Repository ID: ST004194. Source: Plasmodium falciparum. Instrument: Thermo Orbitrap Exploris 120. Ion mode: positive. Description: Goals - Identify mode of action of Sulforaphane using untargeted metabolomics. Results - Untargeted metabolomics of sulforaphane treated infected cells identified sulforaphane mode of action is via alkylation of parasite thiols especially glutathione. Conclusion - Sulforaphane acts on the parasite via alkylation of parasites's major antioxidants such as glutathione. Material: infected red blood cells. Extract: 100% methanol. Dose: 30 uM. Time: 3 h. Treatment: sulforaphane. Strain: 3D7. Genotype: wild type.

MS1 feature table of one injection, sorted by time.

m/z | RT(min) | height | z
644.226 | 18.25 | 8.5e5 | -
711.346 | 18.25 | 7.7e5 | -
453.401 | 18.25 | 7.6e5 | -
680.331 | 18.25 | 7.3e5 | -
715.648 | 18.25 | 4.9e5 | -
632.401 | 18.26 | 1.7e6 | -
454.367 | 18.26 | 1.6e6 | -
667.421 | 18.26 | 1.4e6 | -
453.290 | 18.26 | 1.1e6 | -
203.081 | 18.26 | 1.1e6 | -
648.319 | 18.26 | 9.5e5 | -
689.235 | 18.26 | 8.9e5 | -
710.002 | 18.26 | 8.7e5 | -
619.093 | 18.26 | 8.2e5 | -
667.522 | 18.26 | 7.7e5 | -
485.389 | 18.26 | 6.3e5 | -
695.507 | 18.26 | 6.0e5 | -
624.395 | 18.26 | 5.1e5 | -
720.008 | 18.26 | 4.8e5 | -
453.450 | 18.26 | 4.1e5 | -
286.310 | 18.26 | 3.1e5 | -
636.504 | 18.28 | 2.0e6 | -
906.683 | 18.28 | 1.5e6 | -
746.570 | 18.28 | 1.5e6 | -
695.436 | 18.28 | 8.1e5 | -
661.307 | 18.28 | 6.7e5 | -
705.334 | 18.28 | 6.5e5 | -
702.443 | 18.28 | 4.6e5 | -
145.133 | 18.28 | 2.7e5 | -
227.677 | 18.29 | 2.2e6 | -
218.154 | 18.29 | 1.4e6 | -
661.085 | 18.29 | 8.9e5 | -
698.140 | 18.29 | 8.6e5 | -
645.107 | 18.29 | 7.0e5 | -
700.552 | 18.29 | 6.7e5 | -
83.060 | 18.29 | 3.2e5 | -
658.818 | 18.31 | 1.2e6 | -
676.126 | 18.31 | 8.5e5 | -
436.333 | 18.31 | 6.2e5 | -
453.285 | 18.31 | 4.9e5 | -
749.247 | 18.31 | 4.4e5 | -
113.071 | 18.31 | 3.7e5 | -
754.251 | 18.32 | 8.9e5 | -
710.554 | 18.34 | 1.7e6 | -
454.374 | 18.34 | 4.8e5 | -
747.573 | 18.35 | 7.9e5 | -
732.554 | 18.35 | 4.2e5 | -
348.257 | 18.35 | 3.5e5 | -
77.944 | 18.35 | 2.9e5 | -
210.899 | 18.35 | 2.4e5 | -
717.467 | 18.37 | 1.1e6 | -
227.169 | 18.37 | 9.2e5 | -
454.368 | 18.37 | 8.1e5 | -
502.711 | 18.37 | 5.3e5 | -
689.536 | 18.37 | 4.6e5 | -
104.107 | 18.37 | 3.5e5 | -
475.873 | 18.37 | 3.4e5 | -
331.254 | 18.37 | 2.9e5 | -
316.260 | 18.38 | 2.6e5 | -
470.342 | 18.38 | 2.5e5 | -
679.481 | 18.40 | 1.7e6 | -
234.918 | 18.40 | 1.4e6 | -
415.777 | 18.40 | 1.4e6 | -
411.780 | 18.40 | 1.2e6 | -
192.888 | 18.40 | 6.4e5 | -
325.849 | 18.40 | 5.6e5 | -
238.915 | 18.40 | 3.0e5 | -
187.144 | 18.40 | 2.7e5 | -
716.522 | 18.40 | 2.7e5 | -
413.778 | 18.41 | 1.9e6 | -
194.886 | 18.41 | 6.2e5 | -
340.274 | 18.41 | 6.1e5 | -
417.775 | 18.41 | 5.0e5 | -
836.616 | 18.41 | 4.5e5 | -
748.582 | 18.41 | 2.9e5 | -
783.573 | 18.41 | 2.7e5 | -
340.247 | 18.43 | 5.0e5 | -
504.710 | 18.43 | 4.2e5 | -
245.140 | 18.43 | 2.5e5 | -
790.623 | 18.44 | 1.5e6 | -
784.585 | 18.44 | 9.4e5 | 1
328.842 | 18.44 | 6.4e5 | -
617.180 | 18.44 | 3.8e5 | -
81.045 | 18.46 | 2.2e6 | -
785.653 | 18.46 | 5.4e5 | -
812.617 | 18.46 | 5.2e5 | 1
782.569 | 18.46 | 5.2e5 | -
231.124 | 18.46 | 4.0e5 | -
106.086 | 18.46 | 3.6e5 | -
634.542 | 18.46 | 2.7e5 | -
279.159 | 18.46 | 2.6e5 | -
758.570 | 18.47 | 1.7e6 | 1
222.112 | 18.47 | 7.1e5 | -
132.102 | 18.47 | 4.3e5 | -
744.590 | 18.47 | 3.3e5 | 1
809.588 | 18.47 | 3.0e5 | -
759.638 | 18.47 | 2.5e5 | -
734.570 | 18.49 | 2.3e6 | -
774.601 | 18.49 | 1.2e6 | 1
811.669 | 18.49 | 9.4e5 | -
810.601 | 18.49 | 8.9e5 | 1
84.510 | 18.49 | 8.1e5 | -
87.625 | 18.49 | 5.6e5 | -
84.622 | 18.49 | 3.2e5 | -
731.606 | 18.49 | 2.7e5 | 1
87.736 | 18.49 | 2.5e5 | -
787.605 | 18.50 | 2.0e6 | -
971.673 | 18.50 | 4.4e5 | -
194.118 | 18.50 | 3.0e5 | -
349.265 | 18.50 | 2.9e5 | -
88.076 | 18.52 | 1.1e6 | -
791.626 | 18.52 | 3.2e5 | -
636.556 | 18.53 | 4.0e5 | -
374.237 | 18.53 | 3.9e5 | -
612.557 | 18.53 | 2.9e5 | -
188.082 | 18.53 | 2.6e5 | -
763.604 | 18.55 | 4.4e5 | -
194.084 | 18.55 | 3.3e5 | -
736.577 | 18.55 | 3.3e5 | -
788.671 | 18.56 | 9.7e5 | -
660.557 | 18.56 | 3.0e5 | -
639.575 | 18.56 | 2.5e5 | -
227.168 | 18.58 | 5.2e5 | -
812.672 | 18.58 | 5.0e5 | -
801.685 | 18.58 | 4.9e5 | -
208.170 | 18.58 | 3.6e5 | -
799.670 | 18.58 | 2.9e5 | -
226.200 | 18.58 | 2.6e5 | -
90.091 | 18.61 | 2.4e6 | -
225.196 | 18.63 | 2.1e6 | -
735.573 | 18.63 | 1.0e6 | -
88.076 | 18.64 | 1.2e6 | -
162.149 | 18.66 | 2.0e6 | 1
999.705 | 18.66 | 3.3e5 | -
787.669 | 18.67 | 1.8e6 | -
87.625 | 18.67 | 5.2e5 | -
90.410 | 18.67 | 3.9e5 | -
112.087 | 18.69 | 1.8e6 | -
89.071 | 18.69 | 6.7e5 | -
789.675 | 18.69 | 2.9e5 | -
340.272 | 18.69 | 2.5e5 | -
95.060 | 18.70 | 1.3e6 | -
638.573 | 18.70 | 5.4e5 | -
972.676 | 18.73 | 2.7e5 | -
227.168 | 18.75 | 4.6e5 | -
81.045 | 18.79 | 2.5e6 | -
100.112 | 18.81 | 6.9e5 | -
802.688 | 18.81 | 2.7e5 | 1
842.719 | 18.84 | 3.4e5 | -
104.071 | 18.85 | 6.1e5 | -
340.246 | 18.89 | 2.5e5 | -
146.980 | 18.90 | 2.1e6 | -
81.045 | 18.98 | 2.7e6 | -
151.032 | 19.05 | 1.4e6 | 1
74.096 | 19.05 | 7.6e5 | -
146.980 | 19.13 | 1.9e6 | -
166.089 | 19.13 | 5.3e5 | -
75.613 | 19.16 | 1.2e6 | -
841.716 | 19.16 | 5.4e5 | -
340.246 | 19.17 | 3.5e5 | -
104.107 | 19.19 | 3.4e5 | -
88.076 | 19.20 | 1.2e6 | -
340.273 | 19.28 | 3.2e5 | 2
146.980 | 19.30 | 1.7e6 | -
827.699 | 19.30 | 2.7e5 | -
340.273 | 19.40 | 3.4e5 | -
498.341 | 19.45 | 3.0e5 | -
526.372 | 19.46 | 2.4e5 | -
340.273 | 19.54 | 3.3e5 | -
146.980 | 19.57 | 1.5e6 | -
80.037 | 19.57 | 5.4e5 | -
104.107 | 19.59 | 3.8e5 | -
227.169 | 19.59 | 3.6e5 | -
100.112 | 19.62 | 9.0e5 | 1
202.078 | 19.66 | 1.6e6 | -
74.096 | 19.66 | 8.3e5 | -
679.473 | 19.71 | 4.3e5 | -
679.481 | 19.71 | 3.8e5 | -
144.982 | 19.77 | 2.8e6 | -
75.613 | 19.79 | 1.4e6 | -
74.096 | 19.80 | 7.6e5 | -
340.246 | 19.80 | 4.3e5 | -
227.168 | 19.80 | 4.2e5 | -
227.169 | 19.89 | 4.0e5 | -
75.613 | 19.92 | 1.2e6 | -
679.481 | 19.95 | 5.1e5 | -
453.376 | 19.95 | 2.4e5 | -
762.595 | 19.98 | 3.9e5 | -
171.149 | 20.00 | 7.6e5 | -
100.112 | 20.04 | 8.5e5 | -
80.037 | 20.06 | 5.1e5 | -
340.273 | 20.09 | 4.3e5 | 2
144.982 | 20.14 | 2.7e6 | -
74.096 | 20.15 | 8.0e5 | -
679.542 | 20.17 | 3.6e5 | -
227.169 | 20.20 | 3.9e5 | -
100.112 | 20.21 | 7.0e5 | -
227.168 | 20.23 | 4.3e5 | -
162.149 | 20.26 | 1.7e6 | -
75.613 | 20.29 | 1.3e6 | -
